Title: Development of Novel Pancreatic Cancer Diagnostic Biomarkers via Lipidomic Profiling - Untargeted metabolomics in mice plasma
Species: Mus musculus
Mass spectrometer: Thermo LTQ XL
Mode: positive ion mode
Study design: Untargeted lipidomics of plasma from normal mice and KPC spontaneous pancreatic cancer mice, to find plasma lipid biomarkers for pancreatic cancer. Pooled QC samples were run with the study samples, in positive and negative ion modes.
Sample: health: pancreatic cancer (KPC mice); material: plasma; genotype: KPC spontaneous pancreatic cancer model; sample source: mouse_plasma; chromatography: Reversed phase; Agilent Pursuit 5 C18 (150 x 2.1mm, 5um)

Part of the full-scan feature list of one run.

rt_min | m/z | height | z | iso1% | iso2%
0.33 | 152.946 | 3.2e5 | - | - | -
0.68 | 280.161 | 3.3e5 | - | - | -
0.77 | 205.085 | 4.2e5 | - | - | -
0.78 | 152.946 | 3.0e5 | - | - | -
1.01 | 195.035 | 4.8e5 | - | - | -
1.07 | 118.086 | 2.3e6 | - | - | -
1.09 | 204.055 | 8.5e5 | - | - | -
1.14 | 83.046 | 1.9e6 | - | - | -
1.14 | 216.922 | 1.3e6 | - | - | -
1.17 | 219.025 | 2.2e6 | - | - | -
1.17 | 226.950 | 2.2e6 | - | - | -
1.18 | 203.051 | 1.2e7 | - | - | -
1.19 | 140.067 | 4.6e6 | - | - | -
1.19 | 156.041 | 1.4e6 | - | - | -
1.21 | 301.140 | 3.9e6 | - | - | -
1.21 | 281.171 | 1.7e6 | - | - | -
1.21 | 90.976 | 1.5e6 | - | - | -
1.22 | 158.963 | 2.4e6 | - | - | -
1.22 | 116.070 | 1.5e6 | - | - | -
1.22 | 115.036 | 1.2e6 | - | - | -
1.23 | 217.103 | 7.2e6 | - | - | -
1.25 | 135.002 | 3.3e6 | - | - | -
1.25 | 270.976 | 1.3e6 | - | - | -
1.27 | 157.083 | 1.4e6 | - | - | -
1.27 | 231.119 | 7.9e5 | - | - | -
1.31 | 132.101 | 6.1e6 | - | - | -
1.31 | 166.085 | 2.5e6 | - | - | -
1.31 | 245.135 | 1.2e6 | - | - | -
1.31 | 289.161 | 1.2e6 | - | - | -
1.31 | 333.187 | 1.2e6 | - | - | -
1.34 | 273.066 | 3.2e6 | - | - | -
1.34 | 303.177 | 8.2e5 | - | - | -
1.34 | 347.202 | 8.6e5 | - | - | -
1.35 | 414.213 | 9.0e5 | - | - | -
1.38 | 251.084 | 2.8e6 | - | - | -
1.41 | 455.299 | 7.9e5 | - | - | -
1.46 | 229.140 | 2.1e6 | - | - | -
1.46 | 253.099 | 1.2e6 | - | - | -
1.49 | 207.158 | 2.8e6 | - | - | -
1.51 | 359.202 | 1.5e6 | - | - | -
1.51 | 391.228 | 1.3e6 | - | - | -
1.57 | 289.097 | 1.3e6 | - | - | -
1.57 | 267.115 | 3.0e6 | - | - | -
1.57 | 301.099 | 2.0e6 | - | - | -
1.61 | 168.047 | 9.8e6 | - | - | -
1.63 | 405.243 | 2.6e6 | - | - | -
1.63 | 373.218 | 2.0e6 | - | - | -
1.64 | 421.315 | 9.8e5 | - | - | -
1.71 | 752.512 | 1.1e6 | - | - | -
1.73 | 377.261 | 1.6e7 | - | - | -
1.73 | 61.064 | 6.6e6 | - | - | -
1.73 | 751.509 | 2.3e6 | - | - | -
1.76 | 376.258 | 7.4e7 | - | - | -
1.76 | 393.284 | 2.3e7 | 1 | 23 | -
1.76 | 398.239 | 8.9e6 | 1 | 23 | -
1.76 | 378.264 | 1.9e6 | - | - | -
1.82 | 419.259 | 2.3e6 | - | - | -
1.82 | 373.218 | 1.3e6 | - | - | -
1.82 | 387.233 | 1.2e6 | - | - | -
1.84 | 79.075 | 2.1e6 | - | - | -
1.87 | 103.111 | 9.1e6 | - | - | -
1.87 | 122.125 | 1.2e6 | - | - | -
1.87 | 449.347 | 7.8e5 | - | - | -
1.89 | 104.114 | 6.2e5 | - | - | -
1.93 | 357.223 | 6.6e5 | - | - | -
2.05 | 433.275 | 2.2e6 | - | - | -
2.05 | 387.233 | 1.3e6 | - | - | -
2.05 | 419.259 | 7.4e5 | - | - | -
2.05 | 401.249 | 7.0e5 | - | - | -
2.17 | 392.253 | 2.1e6 | - | - | -
2.17 | 145.016 | 1.4e6 | - | - | -
2.17 | 414.234 | 1.0e6 | - | - | -
2.18 | 205.074 | 1.2e6 | - | - | -
2.18 | 135.101 | 1.1e6 | - | - | -
2.25 | 260.236 | 2.4e6 | - | - | -
2.29 | 239.160 | 8.3e5 | - | - | -
2.29 | 199.168 | 5.7e5 | - | - | -
2.32 | 447.290 | 1.9e6 | - | - | -
2.32 | 401.249 | 1.2e6 | - | - | -
2.32 | 433.275 | 8.8e5 | - | - | -
2.42 | 157.083 | 6.5e5 | - | - | -
2.42 | 398.240 | 5.2e5 | - | - | -
2.42 | 325.197 | 5.1e5 | - | - | -
2.62 | 121.122 | 1.6e7 | - | - | -
2.62 | 461.306 | 1.5e6 | - | - | -
2.62 | 415.264 | 6.9e5 | - | - | -
2.62 | 104.114 | 6.2e5 | - | - | -
2.66 | 235.168 | 5.4e5 | - | - | -
2.66 | 274.273 | 8.9e5 | - | - | -
2.75 | 239.199 | 6.5e5 | - | - | -
2.81 | 288.288 | 6.4e6 | 1 | 18 | -
2.91 | 185.116 | 8.7e5 | - | - | -
2.92 | 259.189 | 1.0e7 | 1 | 15 | -
2.92 | 281.171 | 6.5e6 | 1 | 14 | -
2.96 | 279.158 | 9.4e6 | 1 | 16 | -
2.96 | 205.084 | 2.6e6 | - | - | -
2.97 | 301.140 | 1.1e7 | 1 | 15 | -
2.97 | 149.023 | 5.2e6 | - | - | -
3.10 | 393.309 | 4.2e7 | 1 | 25 | 3
3.10 | 415.291 | 5.1e6 | 1 | 23 | -
3.14 | 290.283 | 7.1e6 | 1 | 21 | -
3.17 | 352.305 | 4.3e6 | - | - | -
3.20 | 349.233 | 2.0e6 | - | - | -
3.20 | 344.278 | 1.7e6 | - | - | -
3.29 | 309.202 | 5.1e7 | 1 | 17 | -
3.29 | 304.247 | 2.3e7 | - | - | -
3.29 | 111.116 | 1.9e7 | 1 | 10 | -
3.29 | 69.069 | 2.8e6 | - | - | -
3.31 | 199.168 | 5.1e7 | 1 | 13 | -
3.31 | 287.220 | 2.9e7 | 1 | 17 | -
3.31 | 305.250 | 3.9e6 | - | - | -
3.32 | 325.176 | 3.3e6 | - | - | -
3.40 | 290.283 | 8.9e5 | - | - | -
3.41 | 329.257 | 1.1e6 | - | - | -
3.41 | 205.085 | 9.6e5 | - | - | -
3.43 | 302.143 | 7.3e5 | - | - | -
3.47 | 280.161 | 6.6e5 | - | - | -
3.47 | 157.083 | 6.0e5 | - | - | -
3.51 | 468.306 | 6.9e5 | - | - | -
3.53 | 590.487 | 1.1e6 | - | - | -
3.61 | 351.321 | 9.8e5 | - | - | -
3.61 | 297.239 | 5.5e5 | - | - | -
3.62 | 135.101 | 8.7e5 | - | - | -
3.64 | 494.322 | 1.2e6 | - | - | -
3.66 | 79.075 | 1.6e6 | - | - | -
3.67 | 545.341 | 7.7e5 | - | - | -
3.71 | 228.231 | 2.5e6 | - | - | -
3.71 | 478.290 | 7.0e5 | - | - | -
3.75 | 316.320 | 2.7e6 | - | - | -
3.75 | 568.337 | 2.6e6 | - | - | -
3.75 | 275.257 | 7.6e5 | - | - | -
3.75 | 544.337 | 4.7e6 | 1 | 28 | -
3.75 | 122.125 | 1.0e6 | - | - | -
3.79 | 353.267 | 8.5e5 | - | - | -
3.81 | 520.337 | 2.2e7 | 1 | 29 | 5
3.81 | 542.319 | 2.5e6 | - | - | -
3.81 | 200.200 | 1.8e6 | - | - | -
3.83 | 478.290 | 9.4e5 | - | - | -
3.86 | 288.267 | 1.0e6 | - | - | -
3.89 | 518.319 | 1.1e6 | - | - | -
3.90 | 214.252 | 2.7e6 | - | - | -
3.93 | 255.242 | 1.3e7 | 1 | 15 | -
3.93 | 309.250 | 1.8e6 | - | - | -
3.97 | 522.353 | 2.6e6 | - | - | -
4.02 | 496.337 | 4.0e7 | 1 | 26 | 4
4.02 | 518.319 | 5.0e6 | 1 | 27 | -
4.05 | 377.265 | 1.5e7 | 1 | 24 | -
4.05 | 355.282 | 1.3e7 | 1 | 21 | -
4.05 | 263.236 | 2.3e6 | - | - | -
4.06 | 337.272 | 1.3e7 | 1 | 21 | -
4.06 | 280.262 | 1.8e6 | - | - | -
4.08 | 242.247 | 2.4e6 | - | - | -
4.10 | 522.352 | 9.2e6 | 1 | 29 | -
4.12 | 372.309 | 5.5e6 | - | - | -
4.17 | 230.247 | 1.1e7 | - | - | -
4.17 | 269.258 | 5.8e6 | - | - | -
4.17 | 318.314 | 3.5e6 | - | - | -
4.17 | 316.320 | 3.4e6 | - | - | -
4.20 | 256.262 | 3.0e7 | 1 | 17 | -
4.20 | 283.262 | 2.7e6 | - | - | -
4.21 | 325.309 | 7.1e6 | 1 | 21 | -
4.22 | 313.272 | 3.8e6 | - | - | -
4.24 | 365.301 | 4.8e6 | - | - | -
4.24 | 231.250 | 1.2e6 | - | - | -
4.25 | 301.140 | 2.5e6 | - | - | -
4.29 | 149.023 | 1.9e6 | - | - | -
4.29 | 228.231 | 2.9e7 | 1 | 15 | -
4.29 | 282.278 | 1.9e7 | 1 | 20 | -
4.29 | 270.278 | 3.1e6 | - | - | -
4.29 | 304.260 | 2.5e6 | - | - | -
4.31 | 379.280 | 1.1e7 | 1 | 24 | -
4.31 | 339.288 | 7.7e6 | - | - | -
4.31 | 357.298 | 4.1e6 | - | - | -
4.33 | 353.265 | 3.3e6 | - | - | -
4.34 | 363.249 | 2.7e6 | - | - | -
4.34 | 524.369 | 2.5e6 | - | - | -
4.35 | 341.267 | 2.5e6 | - | - | -
4.40 | 337.281 | 3.4e7 | 1 | 19 | -
4.40 | 240.267 | 3.1e6 | - | - | -
4.40 | 283.273 | 5.8e7 | 1 | 19 | -
4.40 | 353.256 | 1.8e6 | - | - | -
4.42 | 408.307 | 6.4e6 | - | - | -
4.43 | 546.351 | 1.1e7 | 1 | 25 | -
4.44 | 524.369 | 1.8e7 | 1 | 28 | -
4.45 | 79.075 | 1.2e6 | - | - | -
4.49 | 298.309 | 6.4e6 | 1 | 20 | -
4.54 | 228.195 | 6.9e6 | - | - | -
4.54 | 242.247 | 6.7e6 | - | - | -
4.54 | 408.306 | 2.2e6 | - | - | -
4.55 | 244.189 | 1.6e6 | - | - | -
4.56 | 270.278 | 1.7e7 | 1 | 17 | -
4.56 | 301.140 | 1.9e6 | - | - | -
4.60 | 297.289 | 4.7e6 | - | - | -
4.63 | 371.100 | 6.1e6 | - | - | -
4.64 | 351.297 | 3.1e6 | - | - | -
4.66 | 413.264 | 2.1e7 | 1 | 26 | -
4.66 | 284.293 | 1.8e7 | 1 | 17 | -
4.66 | 306.275 | 7.1e6 | - | - | -
4.67 | 391.283 | 2.7e7 | 1 | 26 | -
4.67 | 279.158 | 4.0e6 | - | - | -
